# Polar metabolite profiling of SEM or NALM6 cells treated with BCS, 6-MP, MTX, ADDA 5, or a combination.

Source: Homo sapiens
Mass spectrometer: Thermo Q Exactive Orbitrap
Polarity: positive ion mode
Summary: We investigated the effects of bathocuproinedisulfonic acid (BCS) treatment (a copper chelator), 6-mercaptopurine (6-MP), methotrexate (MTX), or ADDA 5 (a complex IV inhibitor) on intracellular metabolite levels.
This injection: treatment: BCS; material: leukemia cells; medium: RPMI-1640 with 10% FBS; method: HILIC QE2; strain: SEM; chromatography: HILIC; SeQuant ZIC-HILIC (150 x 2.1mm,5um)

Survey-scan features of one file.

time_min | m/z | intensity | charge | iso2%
10.29 | 292.102 | 3.2e5 | - | -
10.29 | 324.059 | 3.1e5 | - | -
10.29 | 166.085 | 3.1e5 | - | -
10.29 | 323.108 | 3.0e5 | - | -
10.29 | 100.039 | 2.7e5 | - | -
10.29 | 449.104 | 2.7e5 | - | -
10.29 | 436.108 | 2.4e5 | - | -
10.29 | 148.066 | 2.2e5 | - | -
10.29 | 169.079 | 2.1e5 | - | -
10.29 | 181.061 | 2.0e5 | - | -
10.29 | 423.124 | 1.8e5 | - | -
10.29 | 299.087 | 1.7e5 | - | -
10.29 | 319.066 | 1.7e5 | - | -
10.31 | 351.103 | 9.9e5 | - | -
10.31 | 178.071 | 5.2e5 | - | -
10.31 | 233.077 | 4.1e5 | - | -
10.31 | 254.087 | 4.1e5 | - | -
10.31 | 360.113 | 4.0e5 | - | -
10.31 | 85.028 | 3.6e5 | - | -
10.31 | 274.055 | 3.2e5 | - | -
10.31 | 463.119 | 2.8e5 | - | -
10.31 | 214.035 | 2.6e5 | - | -
10.31 | 197.056 | 2.4e5 | - | -
10.31 | 410.073 | 2.3e5 | - | -
10.31 | 256.030 | 2.3e5 | - | -
10.31 | 338.341 | 2.2e5 | - | -
10.31 | 127.050 | 2.0e5 | - | -
10.31 | 136.039 | 1.5e5 | - | -
10.31 | 156.042 | 1.5e5 | - | -
10.31 | 359.108 | 1.4e5 | - | -
10.31 | 112.050 | 1.4e5 | - | -
10.31 | 393.113 | 1.4e5 | - | -
10.31 | 223.092 | 1.3e5 | - | -
10.31 | 325.076 | 1.3e5 | - | -
10.31 | 189.087 | 1.3e5 | - | -
10.31 | 400.086 | 1.3e5 | - | -
10.33 | 131.034 | 9.9e5 | - | -
10.33 | 303.082 | 9.3e5 | - | -
10.33 | 239.066 | 8.8e5 | - | -
10.33 | 146.045 | 8.1e5 | - | -
10.33 | 365.069 | 7.7e5 | - | -
10.33 | 203.066 | 6.4e5 | - | -
10.33 | 428.083 | 5.0e5 | - | -
10.33 | 365.118 | 4.7e5 | - | -
10.33 | 356.129 | 4.5e5 | - | -
10.33 | 251.087 | 3.9e5 | - | -
10.33 | 532.115 | 3.5e5 | - | -
10.33 | 446.093 | 3.5e5 | - | -
10.33 | 425.054 | 3.4e5 | - | -
10.33 | 259.056 | 3.2e5 | - | -
10.33 | 235.056 | 3.1e5 | - | -
10.33 | 405.113 | 3.0e5 | - | -
10.33 | 195.076 | 3.0e5 | - | -
10.33 | 577.090 | 2.9e5 | - | -
10.33 | 416.082 | 2.8e5 | - | -
10.33 | 211.045 | 2.7e5 | - | -
10.33 | 217.082 | 2.7e5 | - | -
10.33 | 295.085 | 2.3e5 | - | -
10.33 | 240.050 | 2.3e5 | - | -
10.33 | 143.045 | 2.3e5 | - | -
10.33 | 414.060 | 2.2e5 | - | -
10.33 | 433.108 | 2.1e5 | - | -
10.33 | 451.049 | 1.8e5 | - | -
10.33 | 407.129 | 1.7e5 | - | -
10.33 | 222.061 | 1.7e5 | - | -
10.33 | 229.082 | 1.6e5 | - | -
10.33 | 362.108 | 1.4e5 | - | -
10.36 | 228.071 | 9.5e5 | - | -
10.36 | 451.119 | 8.2e5 | 1 | -
10.36 | 354.102 | 6.8e5 | - | -
10.36 | 157.013 | 6.5e5 | - | -
10.36 | 215.016 | 5.9e5 | - | -
10.36 | 338.119 | 5.6e5 | - | -
10.36 | 129.018 | 5.4e5 | - | -
10.36 | 348.070 | 5.1e5 | - | -
10.36 | 235.092 | 5.0e5 | - | -
10.36 | 215.066 | 4.9e5 | - | -
10.36 | 757.087 | 4.6e5 | - | -
10.36 | 301.066 | 4.4e5 | - | -
10.36 | 305.050 | 3.9e5 | - | -
10.36 | 216.050 | 3.2e5 | - | -
10.36 | 433.039 | 3.0e5 | - | -
10.36 | 126.019 | 2.9e5 | - | -
10.36 | 347.108 | 2.6e5 | - | -
10.36 | 193.034 | 2.6e5 | - | -
10.36 | 323.080 | 2.5e5 | - | -
10.36 | 194.066 | 2.3e5 | - | -
10.36 | 245.065 | 2.2e5 | - | -
10.36 | 137.071 | 2.1e5 | - | -
10.36 | 215.055 | 2.0e5 | - | -
10.36 | 366.084 | 1.8e5 | - | -
10.36 | 153.066 | 1.7e5 | - | -
10.36 | 258.080 | 1.6e5 | - | -
10.36 | 644.102 | 1.5e5 | - | -
10.36 | 461.103 | 1.4e5 | - | -
10.36 | 462.054 | 1.3e5 | - | -
10.38 | 324.092 | 1.0e6 | 1 | -
10.38 | 136.062 | 9.4e5 | - | -
10.38 | 132.029 | 5.8e5 | - | -
10.38 | 175.024 | 4.1e5 | - | -
10.38 | 286.055 | 3.8e5 | - | -
10.38 | 290.050 | 3.5e5 | - | -
10.38 | 155.045 | 3.2e5 | - | -
10.38 | 361.087 | 2.9e5 | - | -
10.38 | 277.066 | 2.8e5 | - | -
10.38 | 188.055 | 2.6e5 | - | -
10.38 | 335.108 | 2.5e5 | - | -
10.38 | 316.065 | 2.5e5 | - | -
10.38 | 197.045 | 2.2e5 | - | -
10.38 | 268.045 | 2.0e5 | - | -
10.38 | 226.035 | 1.7e5 | - | -
10.38 | 388.048 | 1.7e5 | - | -
10.38 | 119.090 | 1.7e5 | - | -
10.38 | 118.050 | 1.5e5 | - | -
10.38 | 254.066 | 1.4e5 | - | -
10.41 | 156.029 | 1.0e6 | - | -
10.41 | 234.061 | 5.8e5 | - | -
10.41 | 248.076 | 5.6e5 | - | -
10.41 | 173.056 | 4.7e5 | - | -
10.41 | 314.050 | 4.4e5 | - | -
10.41 | 141.041 | 4.0e5 | - | -
10.41 | 218.066 | 4.0e5 | - | -
10.41 | 186.062 | 3.8e5 | - | -
10.41 | 351.043 | 3.0e5 | - | -
10.41 | 144.029 | 2.6e5 | - | -
10.41 | 376.098 | 2.3e5 | - | -
10.41 | 452.103 | 2.3e5 | - | -
10.41 | 396.113 | 2.0e5 | - | -
10.41 | 213.160 | 2.0e5 | - | -
10.41 | 249.071 | 1.9e5 | - | -
10.41 | 326.108 | 1.9e5 | - | -
10.41 | 284.097 | 1.8e5 | - | -
10.41 | 317.097 | 1.7e5 | - | -
10.41 | 243.050 | 1.5e5 | - | -
10.41 | 380.118 | 1.5e5 | - | -
10.41 | 261.060 | 1.5e5 | - | -
10.41 | 410.129 | 1.4e5 | - | -
10.41 | 388.087 | 1.4e5 | - | -
10.41 | 287.039 | 1.3e5 | - | -
10.41 | 124.087 | 1.3e5 | - | -
10.43 | 206.066 | 1.0e6 | - | -
10.43 | 137.046 | 9.2e5 | - | -
10.43 | 112.039 | 8.6e5 | - | -
10.43 | 349.054 | 6.7e5 | - | -
10.43 | 258.060 | 5.1e5 | - | -
10.43 | 415.119 | 4.9e5 | - | -
10.43 | 307.077 | 4.2e5 | - | -
10.43 | 248.124 | 3.9e5 | - | -
10.43 | 491.090 | 3.3e5 | - | -
10.43 | 289.103 | 2.8e5 | - | -
10.43 | 292.066 | 2.6e5 | - | -
10.43 | 272.076 | 2.6e5 | - | -
10.43 | 408.113 | 2.6e5 | - | -
10.43 | 409.108 | 2.5e5 | - | -
10.43 | 187.071 | 2.5e5 | - | -
10.43 | 90.055 | 2.3e5 | - | -
10.43 | 371.036 | 2.0e5 | - | -
10.43 | 110.024 | 2.0e5 | - | -
10.43 | 232.043 | 2.0e5 | - | -
10.43 | 177.066 | 2.0e5 | - | -
10.43 | 320.098 | 2.0e5 | - | -
10.43 | 406.038 | 1.9e5 | - | -
10.43 | 342.102 | 1.7e5 | - | -
10.43 | 496.093 | 1.6e5 | - | -
10.43 | 277.074 | 1.5e5 | - | -
10.43 | 360.092 | 1.5e5 | - | -
10.43 | 373.087 | 1.4e5 | - | -
10.43 | 111.008 | 1.3e5 | - | -
10.43 | 281.098 | 1.3e5 | - | -
10.46 | 340.087 | 1.0e6 | - | -
10.46 | 277.103 | 9.8e5 | - | -
10.46 | 384.077 | 9.6e5 | - | -
10.46 | 344.058 | 5.7e5 | - | -
10.46 | 285.071 | 4.6e5 | - | -
10.46 | 358.097 | 3.9e5 | - | -
10.46 | 247.056 | 3.5e5 | - | -
10.46 | 113.023 | 3.5e5 | - | -
10.46 | 224.055 | 3.2e5 | - | -
10.46 | 300.071 | 2.7e5 | - | -
10.46 | 469.130 | 2.5e5 | - | -
10.46 | 378.103 | 2.4e5 | - | -
10.46 | 379.097 | 2.2e5 | - | -
10.46 | 228.050 | 2.1e5 | - | -
10.46 | 426.124 | 2.0e5 | - | -
10.46 | 170.045 | 1.9e5 | - | -
10.46 | 323.060 | 1.8e5 | - | -
10.46 | 350.108 | 1.8e5 | - | -
10.46 | 129.066 | 1.8e5 | - | -
10.46 | 377.118 | 1.7e5 | - | -
10.46 | 466.118 | 1.4e5 | - | -
10.48 | 290.087 | 6.7e5 | - | -
10.48 | 273.071 | 6.4e5 | - | -
10.48 | 186.040 | 6.3e5 | - | -
10.48 | 363.054 | 6.0e5 | - | -
10.48 | 160.060 | 5.0e5 | - | -
10.48 | 141.018 | 4.6e5 | - | -
10.48 | 142.050 | 3.3e5 | - | -
10.48 | 154.050 | 3.0e5 | - | -
10.48 | 182.045 | 2.9e5 | - | -
10.48 | 114.055 | 1.6e5 | - | -
10.48 | 397.108 | 1.5e5 | - | -
10.48 | 270.103 | 1.3e5 | - | -
10.48 | 184.088 | 1.2e5 | - | -
10.50 | 158.045 | 9.0e5 | - | -
10.50 | 571.125 | 4.4e5 | - | -
10.50 | 234.108 | 4.3e5 | - | -
10.50 | 140.034 | 3.9e5 | - | -
10.50 | 169.013 | 3.7e5 | - | -
10.50 | 335.097 | 2.8e5 | - | -
10.50 | 246.985 | 2.7e5 | - | -
10.50 | 262.103 | 2.6e5 | - | -
10.50 | 607.101 | 2.3e5 | - | -
10.50 | 444.078 | 1.8e5 | - | -
10.50 | 118.065 | 9.8e4 | - | -
10.53 | 221.077 | 1.1e6 | - | -
10.53 | 268.102 | 3.3e5 | - | -
10.53 | 375.090 | 3.1e5 | - | -
10.53 | 381.113 | 2.4e5 | - | -
10.53 | 200.056 | 2.1e5 | - | -
10.53 | 355.097 | 2.0e5 | - | -
10.53 | 210.040 | 1.7e5 | - | -
10.53 | 147.092 | 1.6e5 | - | -
10.53 | 218.077 | 1.6e5 | - | -
10.53 | 426.068 | 1.5e5 | - | -
10.53 | 193.082 | 1.4e5 | - | -
10.53 | 275.076 | 1.4e5 | - | -
10.53 | 420.113 | 9.2e4 | - | -
10.55 | 288.071 | 7.9e5 | 1 | -
10.55 | 418.097 | 1.4e5 | - | -
10.55 | 110.071 | 1.4e5 | - | -
10.55 | 232.140 | 1.4e5 | - | -
10.55 | 358.075 | 1.3e5 | - | -
10.55 | 227.183 | 1.2e5 | - | -
10.55 | 272.040 | 9.8e4 | - | -
10.55 | 317.061 | 8.9e4 | - | -
10.58 | 314.074 | 5.4e5 | - | -
10.58 | 246.061 | 3.7e5 | - | -
10.58 | 353.107 | 2.7e5 | - | -
10.58 | 171.040 | 2.0e5 | - | -
10.58 | 239.148 | 1.2e5 | - | -
10.58 | 391.086 | 1.2e5 | - | -
10.60 | 209.003 | 2.5e5 | - | -
10.60 | 439.020 | 2.3e5 | - | -
10.60 | 392.082 | 2.0e5 | - | -
10.60 | 183.040 | 1.7e5 | - | -
10.60 | 461.015 | 1.0e5 | - | -
10.63 | 245.113 | 3.7e5 | - | -
10.63 | 201.051 | 3.3e5 | - | -
10.63 | 567.102 | 1.6e5 | - | -
10.65 | 371.129 | 9.7e5 | 1 | -
10.65 | 382.098 | 8.6e4 | - | -
10.68 | 484.096 | 5.2e5 | 1 | -
10.68 | 283.019 | 3.9e5 | - | -
10.68 | 359.070 | 3.3e5 | - | -
10.68 | 517.130 | 1.3e5 | - | -
10.68 | 301.053 | 1.3e5 | - | -
10.68 | 163.039 | 1.1e5 | - | -
10.68 | 400.086 | 1.0e5 | - | -
10.70 | 332.108 | 4.7e5 | - | -
10.70 | 243.026 | 2.9e5 | - | -
10.70 | 357.055 | 2.6e5 | - | -
10.70 | 248.087 | 2.3e5 | - | -
10.70 | 290.145 | 1.6e5 | - | -
10.70 | 258.072 | 1.0e5 | - | -
10.70 | 256.263 | 9.5e4 | - | -
10.73 | 598.000 | 1.0e6 | 1 | 12
10.73 | 367.098 | 5.0e5 | - | -
10.73 | 390.102 | 3.4e5 | - | -
10.73 | 95.060 | 3.0e5 | - | -
10.73 | 475.095 | 2.7e5 | 1 | -
10.73 | 433.094 | 1.0e5 | - | -
10.73 | 399.049 | 9.3e4 | - | -
10.75 | 264.071 | 9.5e5 | - | -
10.75 | 230.027 | 9.5e5 | - | -
10.75 | 347.058 | 4.3e5 | - | -
10.75 | 386.095 | 3.3e5 | - | -
10.75 | 626.119 | 2.6e5 | - | -
10.75 | 481.130 | 1.9e5 | - | -
10.75 | 317.048 | 1.9e5 | - | -
10.75 | 198.040 | 1.5e5 | - | -
10.75 | 234.077 | 1.5e5 | - | -
10.75 | 263.050 | 1.2e5 | - | -
10.75 | 145.050 | 1.1e5 | - | -
10.78 | 295.077 | 8.1e5 | - | -
10.78 | 203.053 | 6.7e5 | - | -
10.78 | 338.071 | 5.0e5 | - | -
10.78 | 280.066 | 4.3e5 | - | -
10.78 | 223.075 | 3.4e5 | - | -
10.78 | 244.079 | 1.5e5 | - | -
10.78 | 191.164 | 1.4e5 | - | -
10.78 | 431.079 | 1.2e5 | - | -
10.78 | 214.032 | 1.1e5 | - | -
10.78 | 163.071 | 1.0e5 | - | -
10.78 | 173.201 | 8.9e4 | - | -
10.78 | 151.097 | 8.8e4 | - | -
10.80 | 364.098 | 1.1e6 | - | -
10.80 | 277.103 | 1.1e6 | - | -
10.80 | 249.108 | 8.8e5 | - | -
10.80 | 295.113 | 8.0e5 | - | -
10.80 | 348.056 | 7.3e5 | - | -
10.80 | 213.087 | 7.0e5 | - | -
10.80 | 239.066 | 6.8e5 | - | -
10.80 | 306.082 | 5.9e5 | - | -
10.80 | 289.055 | 4.6e5 | - | -
10.80 | 185.056 | 4.3e5 | - | -
10.80 | 285.071 | 4.2e5 | - | -
10.80 | 274.103 | 3.9e5 | - | -
10.80 | 167.045 | 2.3e5 | - | -
10.80 | 312.092 | 2.1e5 | - | -
10.80 | 315.082 | 1.7e5 | - | -
10.80 | 467.115 | 1.6e5 | - | -
10.80 | 168.066 | 1.4e5 | - | -
10.80 | 241.082 | 1.3e5 | - | -
10.80 | 206.113 | 1.2e5 | - | -
10.80 | 343.076 | 1.2e5 | - | -
10.80 | 472.130 | 1.1e5 | - | -
10.80 | 394.078 | 1.1e5 | - | -
10.80 | 353.119 | 1.1e5 | - | -
10.82 | 360.054 | 4.1e5 | - | -
10.82 | 324.058 | 1.6e5 | - | -
10.82 | 602.956 | 1.4e5 | - | -
10.82 | 261.022 | 1.3e5 | - | -
10.82 | 362.119 | 1.0e5 | - | -
10.85 | 329.061 | 8.8e5 | - | -
10.85 | 289.066 | 4.3e5 | - | -
10.85 | 394.097 | 3.2e5 | - | -
10.85 | 342.043 | 3.0e5 | - | -
10.85 | 478.062 | 2.3e5 | - | -
10.85 | 385.027 | 1.9e5 | - | -
10.85 | 279.082 | 1.9e5 | - | -
10.85 | 447.067 | 1.7e5 | - | -
10.85 | 285.094 | 1.6e5 | - | -
10.85 | 244.066 | 1.2e5 | - | -
10.85 | 250.056 | 1.2e5 | - | -
10.85 | 123.100 | 1.1e5 | - | -
10.87 | 346.076 | 3.2e5 | - | -
10.87 | 389.130 | 3.1e5 | - | -
10.87 | 403.098 | 1.4e5 | - | -
10.87 | 311.050 | 1.2e5 | - | -
10.87 | 325.064 | 1.1e5 | - | -
10.87 | 175.071 | 1.0e5 | - | -
10.90 | 467.101 | 2.8e5 | - | -
10.90 | 161.056 | 2.0e5 | - | -
10.90 | 430.108 | 1.7e5 | - | -
10.90 | 205.082 | 1.4e5 | - | -
10.90 | 385.087 | 1.4e5 | - | -
10.90 | 277.055 | 1.4e5 | - | -
10.90 | 448.106 | 1.3e5 | - | -
10.90 | 164.128 | 1.1e5 | - | -
10.92 | 484.129 | 8.0e5 | 1 | -
10.92 | 318.093 | 3.5e5 | - | -
10.92 | 449.090 | 2.2e5 | - | -
10.95 | 377.082 | 1.1e6 | 1 | -
10.95 | 273.037 | 1.0e6 | 1 | -
10.95 | 362.069 | 4.8e5 | - | -
10.95 | 313.029 | 4.4e5 | - | -
10.95 | 243.061 | 2.2e5 | - | -
10.95 | 345.043 | 1.6e5 | - | -
10.95 | 299.037 | 1.3e5 | - | -
10.95 | 281.038 | 1.2e5 | - | -
10.97 | 318.081 | 7.4e5 | - | -
10.97 | 385.038 | 1.8e5 | - | -
10.97 | 411.124 | 1.3e5 | - | -
11.02 | 389.080 | 4.7e5 | - | -
11.02 | 346.124 | 1.4e5 | - | -
11.02 | 195.123 | 1.1e5 | - | -
11.02 | 760.582 | 1.0e5 | - | -
11.02 | 344.097 | 9.8e4 | - | -
11.02 | 440.103 | 9.3e4 | - | -
11.02 | 338.108 | 8.8e4 | - | -
11.02 | 444.379 | 8.6e4 | - | -
11.05 | 348.056 | 1.1e6 | 1 | -
11.05 | 236.076 | 7.7e5 | - | -
11.05 | 274.055 | 4.8e5 | - | -
11.05 | 424.108 | 2.6e5 | - | -
11.05 | 376.098 | 2.5e5 | - | -
11.05 | 370.097 | 2.2e5 | - | -
11.05 | 363.103 | 1.9e5 | - | -
11.05 | 438.123 | 1.4e5 | - | -
11.05 | 288.082 | 1.3e5 | - | -
11.05 | 241.045 | 1.1e5 | - | -
11.05 | 295.056 | 1.0e5 | - | -
11.05 | 193.054 | 9.4e4 | - | -
11.05 | 240.050 | 8.9e4 | - | -
11.07 | 349.087 | 8.8e5 | 1 | -
11.07 | 366.102 | 8.7e5 | - | -
11.07 | 331.077 | 5.7e5 | - | -
11.07 | 282.082 | 4.0e5 | - | -
11.07 | 448.120 | 2.9e5 | - | -
11.07 | 222.061 | 2.8e5 | - | -
11.07 | 421.108 | 2.4e5 | - | -
11.07 | 335.060 | 1.4e5 | - | -
11.07 | 336.103 | 1.4e5 | - | -
11.07 | 460.203 | 1.2e5 | - | -
11.07 | 414.059 | 1.0e5 | - | -
11.07 | 436.120 | 9.2e4 | - | -
11.07 | 330.044 | 8.8e4 | - | -
11.10 | 308.097 | 7.5e5 | 1 | -
11.10 | 320.061 | 6.7e5 | 1 | -
11.10 | 310.076 | 4.3e5 | - | -
